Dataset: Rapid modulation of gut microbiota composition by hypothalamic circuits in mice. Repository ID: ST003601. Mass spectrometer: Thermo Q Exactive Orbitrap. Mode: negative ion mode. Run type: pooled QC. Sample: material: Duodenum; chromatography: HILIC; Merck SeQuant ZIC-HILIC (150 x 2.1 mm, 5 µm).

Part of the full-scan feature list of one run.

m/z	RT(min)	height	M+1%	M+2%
417.8729	27.44	5.8e4	-	-
262.8534	27.44	5.3e4	-	-
363.8348	27.44	4.9e4	-	-
196.9212	27.44	4.0e4	-	-
127.9405	27.44	3.8e4	-	-
172.0275	27.44	3.2e4	-	-
123.9033	27.44	3.2e4	-	-
208.9351	27.49	4.7e5	-	-
168.8880	27.49	3.0e5	-	-
207.9191	27.49	2.7e5	-	-
170.8850	27.49	9.8e4	-	-
142.9829	27.49	9.0e4	-	-
214.8917	27.49	7.1e4	-	-
347.8609	27.49	6.0e4	-	-
188.8622	27.54	4.2e5	-	-
122.8955	27.54	3.3e5	-	-
240.9023	27.54	1.1e5	-	-
91.0225	27.54	5.7e4	-	-
94.0121	27.54	5.2e4	-	-
289.9019	27.60	1.9e5	-	-
187.8707	27.60	1.2e5	-	-
183.0051	27.60	8.2e4	-	-
136.0527	27.60	6.6e4	-	-
191.0106	27.60	5.1e4	-	-
267.8740	27.65	3.0e4	-	-
212.8853	27.70	4.6e5	-	-
195.9064	27.70	8.4e4	-	-
143.0724	27.70	4.0e4	-	-
152.9970	27.70	3.0e4	-	-
102.9578	27.76	4.6e5	-	-
332.8952	27.76	1.0e5	-	-
322.8388	27.76	6.7e4	-	-
98.0256	27.76	6.1e4	-	-
195.0519	27.76	3.8e4	-	-
91.0314	27.76	3.4e4	-	-
399.2755	27.76	3.3e4	-	-
124.8923	27.81	1.6e5	-	-
265.8770	27.81	8.2e4	-	-
189.8497	27.81	6.2e4	-	-
187.9351	27.81	5.9e4	-	-
